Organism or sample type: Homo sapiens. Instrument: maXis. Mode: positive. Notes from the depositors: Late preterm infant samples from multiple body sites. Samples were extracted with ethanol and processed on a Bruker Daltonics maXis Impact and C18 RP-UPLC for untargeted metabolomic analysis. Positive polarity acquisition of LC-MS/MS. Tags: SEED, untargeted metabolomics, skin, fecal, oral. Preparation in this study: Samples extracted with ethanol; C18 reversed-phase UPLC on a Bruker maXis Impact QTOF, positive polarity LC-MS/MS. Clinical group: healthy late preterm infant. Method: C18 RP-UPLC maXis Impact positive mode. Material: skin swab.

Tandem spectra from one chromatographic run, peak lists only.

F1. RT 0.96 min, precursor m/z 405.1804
129.025 = 2
181.055 = 9
199.064 = 39
200.068 = 2
217.075 = 100
218.080 = 7
219.075 = 3
227.059 = 9
235.086 = 33
236.090 = 2
245.071 = 69
246.075 = 5
263.082 = 40
264.087 = 2
341.159 = 5

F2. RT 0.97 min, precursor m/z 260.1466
107.086 = 5
109.040 = 5
118.047 = 24
125.096 = 13
127.052 = 16
143.108 = 8
144.062 = 18
144.996 = 5
145.016 = 5
151.070 = 6
153.072 = 5
162.080 = 9
171.087 = 100
180.091 = 57
199.065 = 22
217.076 = 45
218.079 = 5
235.086 = 6

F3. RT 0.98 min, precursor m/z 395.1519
108.046 = 6
124.088 = 12
183.100 = 16
192.065 = 13
194.084 = 4
199.066 = 38
204.045 = 14
210.076 = 13
217.075 = 100
226.067 = 6
233.078 = 75
234.082 = 13
235.043 = 9
235.086 = 38
253.052 = 28
255.052 = 5
341.163 = 6
359.175 = 7

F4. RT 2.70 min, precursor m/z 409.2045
137.060 = 5
391.195 = 99
392.195 = 18
409.204 = 100

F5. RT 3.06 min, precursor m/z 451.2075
155.068 = 4
163.039 = 5
181.050 = 6
207.101 = 4
209.111 = 5
231.058 = 4
233.078 = 12
235.092 = 6
239.095 = 5
249.069 = 5
265.141 = 10
267.158 = 25
268.163 = 5
289.071 = 4
391.195 = 100
392.199 = 18
393.209 = 7
449.236 = 94

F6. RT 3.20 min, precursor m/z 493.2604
123.041 = 10
127.038 = 9
153.058 = 12
185.080 = 42
211.072 = 12
249.111 = 10
251.125 = 22
265.142 = 20
266.148 = 9
267.157 = 100
268.162 = 15
277.121 = 13
283.153 = 18
293.100 = 9
295.133 = 14
435.221 = 82
436.225 = 11
493.262 = 93

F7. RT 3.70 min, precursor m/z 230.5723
77.038 = 7
95.048 = 10
105.034 = 83
106.037 = 8
119.001 = 4
137.013 = 3
145.017 = 3
149.059 = 40
150.063 = 5
160.991 = 20
163.029 = 9
179.002 = 47
180.006 = 4
181.037 = 4
197.013 = 78
198.016 = 8
215.023 = 100
216.026 = 8

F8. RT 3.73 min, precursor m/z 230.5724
77.039 = 6
95.048 = 8
105.033 = 78
106.037 = 8
117.000 = 4
119.001 = 4
149.060 = 43
150.062 = 5
160.992 = 15
163.027 = 6
179.002 = 38
180.006 = 4
181.040 = 4
197.013 = 67
198.016 = 7
199.014 = 3
215.023 = 100
216.026 = 7

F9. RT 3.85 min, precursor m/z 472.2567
89.058 = 13
102.067 = 12
133.087 = 18
179.003 = 6
197.015 = 6
215.027 = 11
233.079 = 33
249.146 = 9
261.110 = 24
262.123 = 6
263.124 = 14
265.141 = 15
267.057 = 10
267.158 = 6
285.064 = 10
469.246 = 23
469.753 = 14
472.258 = 100

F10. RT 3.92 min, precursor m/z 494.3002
89.057 = 49
124.080 = 26
133.087 = 85
144.077 = 22
166.062 = 46
177.113 = 62
179.000 = 24
197.013 = 35
215.022 = 48
233.079 = 75
267.056 = 64
267.159 = 39
283.154 = 45
285.063 = 100
303.027 = 37
313.109 = 22
491.263 = 61
491.763 = 25

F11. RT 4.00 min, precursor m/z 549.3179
89.058 = 9
102.068 = 3
124.082 = 3
133.086 = 11
144.077 = 5
177.113 = 5
233.080 = 18
251.161 = 5
267.156 = 2
325.110 = 3
337.105 = 100
337.198 = 3
338.108 = 17
339.111 = 3

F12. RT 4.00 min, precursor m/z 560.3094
89.059 = 4
133.086 = 5
144.080 = 4
166.092 = 2
177.115 = 4
221.136 = 2
233.076 = 3
249.145 = 3
259.069 = 2
277.097 = 3
337.106 = 13
338.110 = 2
349.195 = 2
351.176 = 2
557.301 = 10
557.799 = 4
558.305 = 3
560.309 = 100

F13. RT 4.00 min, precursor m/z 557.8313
89.060 = 49
124.080 = 28
133.086 = 100
144.077 = 54
149.056 = 25
155.104 = 37
166.093 = 37
177.110 = 49
221.140 = 30
233.082 = 32
247.085 = 59
251.167 = 22
277.097 = 78
317.117 = 23
333.061 = 27
349.168 = 24
349.197 = 28
401.184 = 31

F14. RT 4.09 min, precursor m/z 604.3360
89.058 = 12
102.067 = 7
113.058 = 4
124.079 = 8
133.085 = 21
144.077 = 5
166.091 = 8
177.113 = 8
285.069 = 5
289.103 = 6
293.172 = 4
337.105 = 7
365.134 = 9
366.140 = 3
409.062 = 4
601.328 = 11
601.832 = 7
604.337 = 100

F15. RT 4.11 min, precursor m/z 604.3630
89.060 = 73
124.084 = 31
133.086 = 100
177.111 = 25
233.082 = 15
261.110 = 26
285.067 = 22
289.105 = 39
291.161 = 22
293.167 = 18
337.106 = 70
353.114 = 16
365.134 = 33
393.168 = 15
409.050 = 17
601.322 = 22
602.323 = 18
602.835 = 16

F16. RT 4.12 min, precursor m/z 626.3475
89.058 = 4
133.085 = 7
177.114 = 3
476.994 = 3
478.996 = 2
540.004 = 3
541.007 = 10
559.013 = 3
622.031 = 4
623.032 = 100
624.034 = 28
626.349 = 28

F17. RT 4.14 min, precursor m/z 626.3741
107.048 = 10
133.066 = 10
211.076 = 12
237.092 = 13
253.086 = 17
253.125 = 5
254.089 = 4
277.122 = 64
278.126 = 10
295.134 = 39
296.138 = 7
297.148 = 7
313.145 = 5
478.989 = 4
541.012 = 10
622.030 = 6
623.031 = 100
624.033 = 35

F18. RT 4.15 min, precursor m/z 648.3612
274.077 = 4
303.096 = 8
304.102 = 7
332.117 = 10
333.122 = 7
334.114 = 6
335.127 = 100
335.184 = 7
336.130 = 19
337.108 = 50
337.140 = 69
338.108 = 8
338.144 = 14
341.121 = 5
342.128 = 8
353.136 = 12
489.192 = 4
648.360 = 22

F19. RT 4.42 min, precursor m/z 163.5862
77.038 = 13
95.049 = 18
105.035 = 100
106.045 = 3

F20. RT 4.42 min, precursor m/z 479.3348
105.033 = 4
163.074 = 21
164.082 = 3
197.014 = 3
233.148 = 5
239.129 = 6
249.148 = 13
251.162 = 100
252.136 = 4
252.165 = 18
261.111 = 7
477.210 = 4
477.246 = 5
477.282 = 5

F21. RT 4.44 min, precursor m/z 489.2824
249.147 = 7
251.162 = 19
252.168 = 3
261.110 = 100
262.114 = 16
263.116 = 2

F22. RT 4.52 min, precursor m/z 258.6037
77.038 = 3
95.048 = 6
105.033 = 100
106.036 = 9
133.017 = 3
151.027 = 3
160.992 = 10
163.075 = 35
164.078 = 4
179.002 = 28
191.061 = 3
197.013 = 49
198.015 = 4
211.030 = 5
215.023 = 65
216.026 = 5
229.038 = 3
233.033 = 4

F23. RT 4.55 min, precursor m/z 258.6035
95.048 = 5
105.033 = 100
106.038 = 8
112.990 = 3
133.017 = 3
160.991 = 10
163.075 = 34
164.079 = 5
179.003 = 24
197.012 = 45
198.014 = 2
211.031 = 4
215.023 = 59
216.024 = 5
217.027 = 2
219.017 = 2
229.039 = 4
233.033 = 4

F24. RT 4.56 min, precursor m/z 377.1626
105.033 = 27
149.061 = 3
160.989 = 5
179.003 = 11
191.063 = 5
197.012 = 26
197.084 = 2
209.073 = 8
215.023 = 35
216.024 = 3
233.032 = 3
249.103 = 2
255.054 = 3
258.102 = 100
259.104 = 5
295.085 = 15
313.095 = 25
314.099 = 3

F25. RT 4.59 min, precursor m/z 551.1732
160.991 = 6
179.003 = 13
197.014 = 22
215.023 = 37
237.045 = 5
255.055 = 9
261.109 = 7
277.078 = 6
295.086 = 66
296.092 = 8
313.056 = 20
313.096 = 82
314.099 = 12
331.062 = 100
332.066 = 11
333.059 = 27
515.197 = 9
549.325 = 5

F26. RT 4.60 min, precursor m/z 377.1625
105.033 = 16
145.069 = 6
160.990 = 10
179.002 = 20
191.059 = 10
197.013 = 37
197.083 = 20
206.089 = 13
209.069 = 10
215.023 = 56
216.026 = 4
255.055 = 5
258.102 = 100
259.105 = 6
277.075 = 8
295.086 = 45
296.090 = 6
313.096 = 26

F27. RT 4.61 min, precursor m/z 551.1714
160.991 = 6
179.001 = 13
197.013 = 28
215.023 = 47
237.045 = 4
255.055 = 9
277.074 = 10
295.087 = 73
296.087 = 11
313.056 = 14
313.097 = 87
314.100 = 16
315.049 = 5
331.062 = 100
332.066 = 17
333.060 = 32
399.113 = 4
515.195 = 10

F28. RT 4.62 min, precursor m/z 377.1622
105.033 = 23
145.069 = 7
160.991 = 13
179.002 = 23
191.059 = 13
197.013 = 45
197.083 = 22
206.088 = 12
209.069 = 12
215.023 = 74
216.027 = 5
233.033 = 5
258.102 = 100
259.104 = 5
277.075 = 10
295.087 = 52
296.089 = 5
313.097 = 29

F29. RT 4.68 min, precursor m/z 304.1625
105.033 = 22
160.993 = 13
179.002 = 31
191.062 = 15
197.012 = 42
209.068 = 9
211.065 = 9
215.024 = 100
217.075 = 10
229.076 = 16
231.093 = 18
233.027 = 9
243.091 = 9
247.084 = 32
269.108 = 39
271.122 = 11
287.117 = 46
295.085 = 12

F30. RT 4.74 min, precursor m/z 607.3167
229.071 = 3
247.088 = 13
261.107 = 10
269.109 = 4
287.119 = 9
351.185 = 9
353.226 = 5
365.137 = 10
366.139 = 11
367.175 = 6
367.210 = 4
369.093 = 4
369.195 = 81
370.199 = 17
385.189 = 5
387.207 = 100
388.208 = 22
607.313 = 8
